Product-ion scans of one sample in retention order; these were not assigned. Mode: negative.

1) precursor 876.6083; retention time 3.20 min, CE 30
395.2550 602; 466.3295 999
876.6061 130

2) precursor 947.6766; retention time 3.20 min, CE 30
466.3284 999; 947.6817 283

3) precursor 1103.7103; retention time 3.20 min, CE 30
141.0159 144; 466.3235 347
503.2603 73; 540.3561 84
548.3161 130; 622.3615 433
865.5120 56; 898.5663 46
924.5985 52; 947.6671 94
947.6994 194; 972.5931 125
984.6133 234; 1043.6895 999
1103.7130 350

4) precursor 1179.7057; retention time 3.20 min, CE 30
216.9999 999; 579.2626 53
624.3290 89; 698.3476 410
974.5796 69; 1016.5792 42
1060.5892 159; 1119.6843 170
1179.7053 441

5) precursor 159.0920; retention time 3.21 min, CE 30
59.0144 999; 97.0310 80
123.9110 180

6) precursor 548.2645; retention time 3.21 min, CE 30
466.3286 999; 485.3152 43
518.2559 51

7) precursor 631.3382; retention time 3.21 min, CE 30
152.0740 45; 317.1232 56
429.2297 43; 455.1835 45
466.3284 45; 549.3073 49
549.3467 98; 569.2684 224
587.2806 999; 613.3068 52
631.3425 92

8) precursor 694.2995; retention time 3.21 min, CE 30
45.9949 81; 61.9871 363
213.0859 174; 216.9978 175
429.2646 247; 587.2815 504
631.3262 224; 667.3571 999

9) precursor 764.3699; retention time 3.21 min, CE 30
201.0258 74; 283.0292 117
519.2578 53; 690.3284 999
704.2835 92

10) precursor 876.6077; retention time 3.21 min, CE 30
395.2529 999; 409.2772 48
876.5953 326

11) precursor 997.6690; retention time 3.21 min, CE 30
466.3311 431; 516.3140 999
516.3599 78

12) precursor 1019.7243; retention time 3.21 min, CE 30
464.3003 67; 464.3188 404
466.3323 540; 538.3448 508
538.3738 145; 540.3358 291
540.3657 109; 540.3798 218
1019.7368 999

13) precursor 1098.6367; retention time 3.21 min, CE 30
466.3276 999; 1038.4780 218
1038.5013 145; 1038.5782 145

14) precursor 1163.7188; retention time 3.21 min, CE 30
201.0284 329; 622.3442 964
682.3965 202; 1043.6405 250
1043.6749 999; 1043.7220 250
1103.6724 642; 1103.7310 963

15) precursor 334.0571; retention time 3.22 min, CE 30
42.0000 167; 61.9884 202
65.9972 339; 69.9758 322
112.0394 680; 114.0024 69
118.9828 491; 142.9995 230
143.0090 999

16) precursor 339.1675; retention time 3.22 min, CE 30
59.0150 681; 75.0063 171
127.0172 999

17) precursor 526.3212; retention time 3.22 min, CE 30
224.0607 40; 227.2019 294
452.2789 566; 452.3119 928
463.2452 87; 463.2617 72
466.3284 999; 466.3675 48
482.2955 49

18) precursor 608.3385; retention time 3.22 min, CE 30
548.3181 999

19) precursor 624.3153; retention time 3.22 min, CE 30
237.9782 68; 466.3226 59
564.2927 999

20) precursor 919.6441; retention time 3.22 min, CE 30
438.3011 999; 466.3204 66
564.3007 51; 919.6454 93

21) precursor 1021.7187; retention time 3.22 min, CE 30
466.3288 299; 540.3639 999

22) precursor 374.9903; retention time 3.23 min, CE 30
59.0147 132; 172.9965 41
173.0073 69; 173.0181 151
217.0011 999

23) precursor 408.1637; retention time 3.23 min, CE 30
61.9888 507; 111.0421 509
112.0361 171; 113.0223 685
127.0437 999

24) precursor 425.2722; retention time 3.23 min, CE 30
59.0163 158; 61.9873 189
61.9935 108; 201.0244 194
213.1208 999; 227.1502 412
425.2736 988

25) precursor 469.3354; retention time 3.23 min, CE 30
61.9886 137; 78.9616 155
140.0058 44; 140.0141 88
141.0175 59; 186.1224 170
255.2312 159; 376.1615 580
406.1595 251; 433.2338 337
433.2559 415; 452.3159 159
469.3292 999

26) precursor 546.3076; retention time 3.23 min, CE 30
222.0023 93; 403.2686 126
456.2362 80; 464.3118 999
488.2494 83; 494.3458 84
546.3120 498

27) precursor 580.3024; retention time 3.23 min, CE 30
506.3537 55; 520.2905 999
520.3654 72; 553.3641 82

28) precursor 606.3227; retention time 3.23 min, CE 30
221.9983 56; 254.1497 46
546.2977 999; 546.3445 40
570.3762 41; 579.3663 118
579.3959 216

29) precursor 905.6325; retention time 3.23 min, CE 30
438.2935 999; 438.3315 163
466.3108 168; 466.3319 946

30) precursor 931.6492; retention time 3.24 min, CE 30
438.3094 72; 464.2888 148
464.3134 628; 466.3123 148
466.3325 999

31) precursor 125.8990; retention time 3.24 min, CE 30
41.9991 289; 61.9877 350
125.9025 999

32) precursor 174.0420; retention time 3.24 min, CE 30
43.0183 305; 57.0378 668
61.9879 367; 87.0101 999

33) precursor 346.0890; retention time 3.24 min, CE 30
61.9910 999; 197.0972 891

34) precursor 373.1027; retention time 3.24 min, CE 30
112.0367 193; 171.0409 54
221.0445 46; 233.0349 71
233.0485 119; 246.0529 98
247.0444 65; 272.0586 51
272.9561 69; 319.0804 999
346.0887 329

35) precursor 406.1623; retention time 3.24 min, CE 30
61.9888 52; 148.0426 121
169.0965 43; 187.1057 91
200.1428 282; 376.1327 129
376.1584 999

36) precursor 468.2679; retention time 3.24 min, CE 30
78.9573 119; 140.0117 204
214.0486 316; 253.2172 384
395.2589 47; 407.2899 262
438.2951 999

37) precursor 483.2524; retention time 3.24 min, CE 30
198.1188 84; 295.1447 77
382.2455 116; 394.2370 118
426.2310 999; 456.2411 604
468.3294 97

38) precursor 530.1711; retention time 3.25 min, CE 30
156.0605 198; 235.0515 324
440.2478 999; 440.2665 222
467.3157 343

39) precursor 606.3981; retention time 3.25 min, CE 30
281.0745 87; 546.3041 682
579.3815 999; 606.3970 575

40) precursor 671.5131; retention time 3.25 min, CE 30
218.0006 14; 671.5061 999

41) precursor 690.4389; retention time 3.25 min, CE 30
72.9904 63; 347.2607 969
365.2627 284; 513.2909 252
539.3472 388; 584.3817 359
598.3947 999; 616.3995 415
646.3616 94; 671.5057 770

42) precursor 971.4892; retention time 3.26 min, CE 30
615.2953 86; 641.3072 22
641.3289 307; 895.4359 233
911.4957 26; 935.4550 53
953.4274 27; 953.5002 187
971.5015 999

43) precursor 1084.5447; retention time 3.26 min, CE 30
112.0350 133; 994.5089 99
1057.4889 34; 1066.5215 188
1084.5442 999

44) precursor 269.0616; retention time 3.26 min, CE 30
61.9888 658; 143.0242 999

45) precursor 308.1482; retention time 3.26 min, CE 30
41.0043 751; 43.0195 513
61.9878 924; 123.0803 651
163.1166 999; 207.1465 563

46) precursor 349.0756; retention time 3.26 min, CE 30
61.9888 41; 113.9963 152
142.0525 123; 174.0145 699
248.9782 999; 289.0553 132

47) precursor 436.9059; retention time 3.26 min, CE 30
59.0136 69; 140.0060 106
196.0446 188; 221.0508 66
320.0841 480; 347.0885 999
347.1091 625; 401.2715 89

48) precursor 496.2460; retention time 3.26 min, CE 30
61.9885 183; 228.1050 330
433.2263 394; 433.2518 999
438.2912 548; 438.3060 244
442.0881 245; 469.1012 63
469.1194 63

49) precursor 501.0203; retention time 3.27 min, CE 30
216.9955 169; 217.0104 112
319.0808 102; 346.0859 266
359.0107 199; 374.9443 74
438.2947 999; 439.2881 120
439.2984 200; 471.3044 435

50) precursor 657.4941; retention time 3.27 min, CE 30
124.0147 10; 657.4962 999

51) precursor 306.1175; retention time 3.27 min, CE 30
42.0000 240; 109.0265 464
119.0264 81; 125.0235 414
138.0559 740; 221.9144 442
222.1309 331; 223.9831 166
224.1904 999; 225.7490 111
225.8692 334; 225.9483 223
226.0474 223; 226.1340 223
226.9492 223; 228.2247 112
228.7996 112; 228.9896 785

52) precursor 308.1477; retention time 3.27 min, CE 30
43.0198 999; 131.0876 581
147.0837 821; 163.1040 432
246.1509 266

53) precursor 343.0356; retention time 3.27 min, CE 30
59.0139 478; 157.0339 363
201.0226 999; 283.2585 117

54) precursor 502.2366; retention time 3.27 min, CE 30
377.2423 43; 438.3038 999
439.2562 230; 439.3007 72
472.3147 42

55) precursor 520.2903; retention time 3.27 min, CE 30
221.9991 77; 438.2962 999
476.2310 57; 484.3145 57
520.2844 462

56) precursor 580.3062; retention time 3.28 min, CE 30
222.0006 48; 520.2867 999

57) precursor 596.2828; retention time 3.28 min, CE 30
237.9768 71; 522.3766 50
536.2635 999; 536.3110 55

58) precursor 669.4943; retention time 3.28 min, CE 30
536.2746 154; 581.3184 160
606.3989 33; 669.4957 999

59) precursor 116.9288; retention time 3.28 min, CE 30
99.9244 999; 116.9279 59

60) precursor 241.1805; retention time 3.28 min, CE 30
57.0319 352; 59.0141 537
114.9716 999

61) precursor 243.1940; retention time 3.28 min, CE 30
61.9875 999

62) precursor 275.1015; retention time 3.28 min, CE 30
45.0007 453; 59.0152 80
61.9901 859; 100.0452 935
109.0419 434; 127.0535 234
170.9346 272; 256.9824 999

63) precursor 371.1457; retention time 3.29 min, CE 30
59.0159 450; 61.9877 999
122.0671 431; 149.0972 596
163.1086 125; 168.9980 381
206.1068 420; 207.1334 983
218.0567 144; 246.0310 306

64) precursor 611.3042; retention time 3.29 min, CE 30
78.9561 49; 152.9947 538
171.0061 48; 311.2918 65
485.2661 999

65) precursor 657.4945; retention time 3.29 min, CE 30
124.0170 9; 657.4972 999

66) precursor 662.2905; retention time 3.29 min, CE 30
588.3146 52; 657.4800 166
662.2890 999

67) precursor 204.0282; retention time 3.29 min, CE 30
59.0144 999; 61.0155 406
61.9882 546

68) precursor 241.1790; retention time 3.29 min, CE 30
59.0128 102; 59.0174 307
61.9892 157; 114.9711 999
159.0152 671

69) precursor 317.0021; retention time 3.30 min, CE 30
59.0144 198; 59.0228 108
83.0418 213; 115.0273 301
159.0107 999; 173.0133 677
174.9975 62; 194.9097 261
216.9950 69; 217.0105 276

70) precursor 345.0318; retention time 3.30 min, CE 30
44.8675 163; 59.0148 515
201.0258 692; 203.0279 999

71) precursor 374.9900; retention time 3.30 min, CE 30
59.0136 245; 173.0124 216
217.0021 999

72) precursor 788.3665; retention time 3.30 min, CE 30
61.9906 999

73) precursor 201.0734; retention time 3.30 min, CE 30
59.0145 999

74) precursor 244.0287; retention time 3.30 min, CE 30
59.0125 480; 61.9855 492
63.9913 999; 98.0108 927
140.0177 739

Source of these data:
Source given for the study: Galaxea fascicularis, Clavularia inflata
Mass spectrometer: ABI Sciex 6600 TripleTOF
Study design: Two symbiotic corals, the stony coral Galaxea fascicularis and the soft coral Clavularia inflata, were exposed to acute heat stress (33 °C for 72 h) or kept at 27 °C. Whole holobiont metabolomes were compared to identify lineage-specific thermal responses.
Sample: material: whole coral holobiont; time: 72 h; method: HILIC, negative mode; treatment: control (27 °C)
Project: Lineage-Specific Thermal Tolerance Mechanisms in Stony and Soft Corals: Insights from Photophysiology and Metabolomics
